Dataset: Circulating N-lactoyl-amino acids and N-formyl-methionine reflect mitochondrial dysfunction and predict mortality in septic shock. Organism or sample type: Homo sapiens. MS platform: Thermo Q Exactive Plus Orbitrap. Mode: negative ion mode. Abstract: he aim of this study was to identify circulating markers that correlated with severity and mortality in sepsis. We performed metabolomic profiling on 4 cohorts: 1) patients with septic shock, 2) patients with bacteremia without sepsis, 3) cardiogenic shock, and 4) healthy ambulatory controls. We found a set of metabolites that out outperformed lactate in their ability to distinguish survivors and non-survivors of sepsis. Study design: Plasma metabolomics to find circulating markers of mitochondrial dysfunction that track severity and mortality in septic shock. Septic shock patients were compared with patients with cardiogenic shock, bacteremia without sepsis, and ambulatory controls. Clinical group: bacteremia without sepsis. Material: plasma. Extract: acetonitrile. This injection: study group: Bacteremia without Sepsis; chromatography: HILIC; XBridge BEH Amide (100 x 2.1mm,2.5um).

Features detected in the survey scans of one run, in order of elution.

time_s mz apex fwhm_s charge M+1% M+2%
196 188.093 3.4e5 14 - - -
196 631.279 3.2e5 9 1 45 -
196 173.004 3.2e5 13 - - -
196 265.060 2.9e5 12 - - -
196 186.041 2.6e5 10 - - -
196 179.048 2.4e5 9 - - -
196 326.759 2.1e5 8 - - -
196 212.839 2.1e5 10 - - -
196 132.900 2.0e5 14 - - -
196 173.057 2.0e5 10 - - -
196 257.151 2.0e5 14 - - -
196 219.037 1.9e5 10 - - -
196 291.075 1.8e5 9 - - -
196 374.081 1.5e5 12 1 40 -
196 222.077 1.5e5 13 - - -
196 258.992 1.4e5 13 - - -
196 219.024 1.4e5 9 - - -
196 343.995 1.2e5 16 - - -
196 268.028 1.2e5 10 - - -
196 358.027 1.1e5 7 - - -
196 495.296 1.1e5 21 - - -
196 168.858 1.1e5 10 - - -
196 147.030 1.0e5 31 - - -
196 292.071 1.0e5 8 - - -
196 166.860 9.0e4 13 - - -
196 257.043 8.5e4 13 - - -
196 478.317 8.4e4 8 - - -
196 412.055 8.3e4 12 - - -
196 301.051 8.1e4 14 - - -
196 462.286 7.7e4 9 - - -
196 330.754 7.7e4 6 - - -
196 288.770 6.9e4 7 - - -
196 233.025 5.7e4 13 - - -
196 347.054 4.9e4 7 - - -
197 96.922 9.1e5 9 - - -
197 512.269 4.5e5 8 1 35 -
197 158.082 4.2e5 19 - - -
197 110.899 3.9e5 13 - - -
197 526.248 3.9e5 9 1 37 -
197 279.099 3.8e5 13 1 20 -
197 135.895 3.3e5 16 - - -
197 182.028 3.2e5 14 - - -
197 261.087 2.3e5 7 - - -
197 80.963 2.2e5 6 - - -
197 259.130 2.2e5 14 - - -
197 222.968 1.6e5 15 - - -
197 225.065 1.6e5 7 - - -
197 257.078 1.6e5 10 - - -
197 443.256 1.6e5 12 - - -
197 175.098 1.6e5 9 - - -
197 211.061 1.5e5 10 - - -
197 130.957 1.5e5 51 - - -
197 324.762 1.3e5 6 - - -
197 142.014 1.3e5 15 - - -
197 509.275 1.2e5 21 - - -
197 271.041 1.2e5 13 - - -
197 184.005 1.2e5 6 - - -
197 77.039 1.1e5 8 - - -
197 167.837 1.0e5 15 - - -
197 333.626 8.5e4 7 - - -
197 123.902 8.3e4 21 - - -
197 329.161 8.1e4 16 - - -
197 262.060 7.8e4 7 - - -
197 277.096 7.3e4 10 - - -
197 384.719 7.2e4 8 - - -
197 340.737 6.9e4 7 - - -
197 309.056 6.9e4 10 - - -
197 132.045 6.9e4 9 - - -
197 225.007 6.9e4 16 - - -
197 464.301 6.4e4 12 - - -
197 221.053 5.7e4 8 - - -
197 291.083 5.6e4 8 - - -
198 198.059 7.5e5 8 1 9 -
198 193.062 7.4e5 13 1 13 -
198 220.971 3.7e5 14 - - -
198 465.249 3.3e5 13 1 27 -
198 315.042 2.8e5 16 - - -
198 312.908 2.2e5 21 - - -
198 231.028 1.6e5 13 - - -
198 149.025 1.5e5 8 - - -
198 161.009 1.5e5 13 - - -
198 323.077 1.3e5 12 - - -
198 311.078 1.3e5 12 - - -
198 411.202 1.1e5 18 - - -
198 249.088 1.0e5 14 - - -
198 257.176 1.0e5 9 - - -
198 334.117 9.4e4 7 - - -
198 220.061 9.3e4 8 - - -
198 175.001 9.0e4 8 - - -
198 386.065 8.9e4 21 - - -
198 603.295 8.4e4 14 - - -
198 313.120 7.0e4 6 - - -
198 386.716 7.0e4 8 - - -
198 145.014 6.9e4 13 - - -
198 138.056 6.9e4 14 - - -
198 373.101 6.8e4 14 - - -
198 494.294 6.6e4 8 - - -
198 192.070 5.7e4 9 - - -
199 200.034 3.6e5 8 - - -
199 164.839 3.5e5 15 - - -
199 197.045 3.5e5 12 - - -
199 276.978 2.6e5 11 - - -
199 174.964 2.6e5 9 - - -
199 175.025 2.6e5 15 - - -
199 135.045 2.5e5 13 - - -
199 163.040 2.4e5 11 - - -
199 167.002 1.8e5 24 - - -
199 568.321 1.6e5 15 - - -
199 234.036 1.5e5 7 - - -
199 172.098 1.3e5 13 - - -
199 202.031 1.3e5 7 - - -
199 112.048 1.3e5 7 - - -
199 240.028 1.2e5 9 - - -
199 198.071 1.2e5 14 - - -
199 314.905 9.3e4 13 - - -
199 238.072 8.4e4 13 - - -
199 134.865 8.1e4 31 - - -
199 168.832 7.8e4 12 - - -
199 90.010 7.7e4 59 - - -
199 186.002 7.6e4 6 - - -
199 186.077 5.7e4 13 - - -
199 94.030 5.3e4 11 - - -
200 208.935 7.2e5 12 - - -
200 330.919 5.6e5 16 1 22 36
200 252.941 4.9e5 26 - - -
200 346.092 3.4e5 10 1 13 27
200 210.932 3.0e5 13 - - -
200 339.109 2.1e5 14 - - -
200 158.939 1.8e5 19 - - -
200 329.923 1.2e5 18 - - -
200 251.945 1.2e5 34 - - -
200 278.975 1.1e5 7 - - -
200 249.034 1.0e5 8 - - -
200 277.089 1.0e5 9 - - -
200 166.984 9.6e4 20 - - -
200 176.961 8.2e4 13 - - -
200 209.934 6.9e4 8 - - -
200 184.038 5.8e4 6 - - -
200 250.982 5.8e4 11 - - -
200 173.968 5.4e4 7 - - -
200 311.912 5.1e4 12 - - -
200 214.997 4.3e4 11 - - -
202 254.939 1.7e5 31 - - -
202 325.051 1.7e5 10 - - -
202 234.931 1.1e5 33 - - -
203 323.054 4.1e5 10 - - -
203 310.115 1.9e5 7 - - -
203 367.055 9.9e4 10 - - -
203 132.954 3.9e4 17 - - -
204 276.932 1.1e5 20 - - -
204 282.052 6.6e4 7 - - -
204 259.920 4.8e4 16 - - -
204 286.912 4.3e4 17 - - -
204 250.945 4.1e4 19 - - -
205 245.078 5.6e5 10 1 10 -
205 164.836 1.3e5 37 - - -
205 385.028 8.3e4 8 - - -
206 185.022 6.0e5 11 1 6 33
206 253.019 1.2e5 12 - - -
206 276.055 6.0e4 8 - - -
206 158.119 4.9e4 6 - - -
206 150.056 3.3e4 12 - - -
208 84.951 4.9e5 9 - - -
208 114.031 2.8e5 10 - - -
208 193.013 2.3e5 10 - - -
208 97.005 1.5e5 10 - - -
208 195.010 8.6e4 9 - - -
208 248.023 6.2e4 11 - - -
208 257.925 5.7e4 19 - - -
208 155.046 5.0e4 20 - - -
208 158.034 4.5e4 7 - - -
209 258.921 2.7e5 24 - - -
209 137.036 1.8e5 11 - - -
209 293.054 7.7e4 9 - - -
209 253.942 6.5e4 20 - - -
209 172.958 6.3e4 22 - - -
209 232.925 4.8e4 18 - - -
209 566.333 4.4e4 11 - - -
209 162.042 3.3e4 9 - - -
209 295.052 3.2e4 5 - - -
210 151.040 1.5e5 29 - - -
210 309.116 9.6e4 6 - - -
210 257.078 5.5e4 9 - - -
211 236.044 3.1e5 9 - - -
211 199.954 9.7e4 20 - - -
211 238.041 9.6e4 10 - - -
211 363.666 6.8e4 13 - - -
211 301.120 4.6e4 7 - - -
211 278.937 3.7e4 18 - - -
211 837.340 3.3e4 13 - - -
212 198.954 8.4e5 25 - - -
212 619.289 4.7e5 5 1 31 -
212 356.175 2.1e5 6 2 60 -
212 197.958 1.7e5 24 - - -
212 599.320 1.1e5 4 - - -
212 612.330 7.1e4 20 - - -
212 374.163 4.5e4 8 - - -
212 836.673 3.7e4 11 - - -
214 526.248 1.0e6 12 1 32 -
214 215.015 5.1e5 10 1 9 36
214 79.957 2.0e5 11 - - -
214 597.305 1.2e5 6 - - -
214 118.059 8.1e4 17 - - -
214 364.190 5.4e4 8 - - -
215 77.277 3.2e5 5 - - -
215 266.115 2.6e5 5 - - -
215 595.289 2.2e5 5 - - -
215 363.165 2.0e5 11 - - -
215 267.108 1.1e5 6 - - -
215 278.055 1.1e5 8 - - -
215 292.061 8.5e4 6 - - -
215 178.965 8.4e4 5 - - -
215 332.077 7.5e4 8 - - -
215 329.482 6.8e4 10 - - -
215 693.335 4.2e4 8 - - -
215 71.180 4.1e4 7 - - -
215 840.002 3.8e4 8 - - -
215 381.050 3.8e4 17 - - -
216 344.157 8.9e4 19 - - -
216 553.302 7.3e4 8 - - -
216 227.129 5.2e4 11 - - -
216 227.202 4.5e4 14 - - -
216 943.511 4.3e4 10 - - -
217 180.053 4.1e5 8 - - -
217 336.160 2.5e5 7 2 45 -
217 193.979 2.2e5 27 - - -
217 156.067 1.5e5 17 - - -
217 144.970 1.5e5 29 - - -
217 247.076 1.4e5 7 - - -
217 253.218 1.0e5 18 - - -
217 183.052 8.1e4 8 - - -
217 695.332 7.4e4 12 - - -
217 195.114 5.9e4 5 - - -
217 209.103 5.2e4 6 - - -
217 303.980 4.3e4 12 - - -
217 106.041 3.9e4 17 - - -
217 126.020 3.5e4 10 - - -
218 243.135 7.6e5 6 1 12 -
218 293.066 7.2e5 9 1 10 30
218 128.035 6.7e5 6 - - -
218 139.984 5.2e5 7 - - -
218 140.976 5.0e5 27 - - -
218 142.973 4.8e5 26 - - -
218 267.035 2.1e5 9 - - -
218 242.044 1.6e5 7 - - -
218 99.926 7.7e4 23 - - -
218 282.252 6.9e4 7 - - -
218 303.012 6.3e4 8 - - -
218 241.217 5.1e4 11 - - -
218 297.243 4.9e4 10 - - -
218 266.039 4.3e4 5 - - -
218 103.015 4.1e4 11 - - -
218 216.029 3.8e4 7 - - -
220 72.943 8.4e5 24 - - -
220 350.088 5.2e5 6 - - -
220 252.088 5.0e5 5 - - -
220 167.035 2.9e5 8 - - -
220 89.970 2.6e5 27 - - -
220 74.940 2.5e5 23 - - -
220 225.076 2.2e5 11 - - -
220 135.020 1.6e5 6 - - -
220 125.946 1.6e5 23 - - -
220 132.868 1.4e5 39 - - -
220 479.203 1.1e5 4 - - -
220 356.983 7.9e4 8 - - -
220 215.033 7.4e4 13 - - -
221 134.013 3.5e5 8 - - -
221 462.286 2.5e5 9 - - -
221 288.779 2.0e5 15 - - -
221 292.607 2.0e5 12 - - -
221 125.036 1.3e5 12 - - -
221 197.973 1.2e5 29 - - -
221 462.177 1.2e5 7 - - -
221 261.052 1.1e5 9 - - -
221 91.051 1.0e5 27 - - -
221 836.008 8.3e4 9 - - -
222 550.245 8.9e5 13 - - -
222 70.946 8.8e5 25 - - -
222 531.264 8.1e5 5 - - -
222 282.614 6.0e5 5 2 35 -
222 245.093 5.8e5 5 - - -
222 87.973 5.1e5 23 - - -
222 168.030 5.1e5 6 - - -
222 279.233 5.1e5 14 1 27 -
222 219.114 5.0e5 5 - - -
222 281.249 4.8e5 16 - - -
222 342.141 4.5e5 6 - - -
222 611.379 3.2e5 8 1 27 -
222 195.976 3.0e5 27 - - -
222 260.792 2.1e5 3 - - -
222 248.096 2.0e5 8 - - -
222 98.036 1.4e5 8 - - -
222 157.050 1.3e5 5 - - -
222 120.049 1.1e5 9 - - -
222 121.033 1.1e5 7 - - -
222 171.103 1.0e5 38 - - -
222 335.102 1.0e5 7 - - -
222 185.082 9.5e4 12 - - -
222 88.041 9.3e4 20 - - -
222 91.055 8.5e4 3 - - -
222 138.020 7.4e4 9 - - -
223 116.035 9.6e5 12 - - -
223 112.986 9.4e5 11 - - -
223 181.050 9.2e5 6 - - -
223 196.028 7.2e5 7 - - -
223 142.051 7.1e5 12 - - -
223 112.999 5.2e5 12 - - -
223 105.019 4.9e5 8 - - -
223 257.176 4.7e5 6 - - -
223 319.059 4.3e5 6 - - -
223 337.168 3.8e5 6 - - -
223 126.031 3.5e5 11 - - -
223 159.066 3.5e5 11 - - -
223 187.098 3.2e5 9 - - -
223 143.035 3.0e5 6 - - -
223 349.044 2.4e5 5 - - -
223 138.002 2.4e5 5 - - -
223 127.015 2.0e5 18 - - -
223 201.113 1.9e5 7 - - -
223 123.949 1.8e5 20 - - -
223 108.029 1.8e5 12 - - -
223 411.203 1.6e5 6 - - -
223 393.060 1.5e5 13 - - -
223 271.625 1.4e5 17 - - -
223 361.150 1.2e5 14 - - -
223 303.233 1.0e5 12 - - -
223 156.030 1.0e5 8 - - -
223 108.920 1.0e5 25 - - -
224 255.160 1.1e6 6 - - -
224 79.957 9.9e5 5 - - -
224 105.053 9.3e5 5 - - -
224 144.067 9.1e5 5 - - -
224 172.062 8.1e5 5 - - -
224 88.004 7.3e5 12 - - -
224 180.012 6.9e5 5 - - -
224 158.082 6.7e5 6 - - -
224 347.047 6.6e5 6 - - -
224 273.007 6.2e5 3 - - -
224 131.035 6.0e5 13 - - -
224 249.043 5.8e5 3 - - -
224 78.986 5.6e5 7 - - -
224 222.077 5.5e5 7 1 17 -
224 231.992 5.4e5 5 - - -
224 177.023 5.3e5 6 - - -
224 129.037 5.0e5 5 - - -
224 309.055 4.8e5 5 - - -
224 220.114 4.6e5 3 - - -
224 145.014 4.5e5 6 - - -
224 106.981 4.3e5 6 - - -
224 125.991 4.2e5 3 - - -
224 245.139 4.2e5 5 - - -
224 123.056 4.0e5 3 - - -
224 74.025 3.9e5 16 - - -
224 173.082 3.8e5 8 - - -
224 183.139 3.7e5 5 - - -
224 119.045 3.1e5 15 - - -
224 263.003 2.6e5 6 - - -
224 152.002 2.6e5 5 - - -
224 297.048 2.5e5 5 - - -
224 130.051 2.5e5 13 - - -
224 108.063 2.4e5 5 - - -
224 275.094 2.2e5 8 - - -
224 165.023 2.1e5 6 - - -
224 203.023 1.9e5 5 - - -
224 85.030 1.7e5 11 - - -
224 269.176 1.5e5 5 - - -
224 143.071 1.5e5 26 - - -
224 112.015 1.4e5 19 - - -
224 114.056 1.3e5 12 - - -
224 123.048 1.2e5 12 - - -
224 259.075 1.1e5 9 - - -
224 248.064 1.0e5 18 - - -
224 128.010 1.0e5 9 - - -
224 90.011 9.8e4 10 - - -
224 88.012 9.5e4 9 - - -
224 110.036 9.0e4 19 - - -
224 115.004 8.9e4 15 - - -
224 171.066 8.8e4 12 - - -
225 159.030 9.9e5 5 - - -
225 180.034 9.5e5 5 - - -
225 129.056 7.3e5 23 - - -
225 90.019 7.2e5 18 - - -
225 115.040 6.9e5 11 - - -
225 158.046 6.6e5 6 - - -
225 144.030 4.8e5 5 - - -
225 234.081 4.4e5 5 - - -
225 187.061 4.3e5 6 - - -
225 175.025 4.0e5 13 - - -
225 278.633 3.8e5 7 - - -
225 253.083 3.6e5 6 - - -
225 295.051 3.2e5 5 - - -
225 249.061 2.2e5 8 - - -
225 111.045 1.8e5 5 - - -
225 155.046 1.8e5 4 - - -
225 112.040 1.6e5 18 - - -
225 284.267 1.5e5 10 - - -
225 307.052 1.5e5 7 - - -
225 471.242 1.5e5 7 - - -
225 284.991 1.4e5 7 - - -
225 269.212 1.3e5 14 - - -
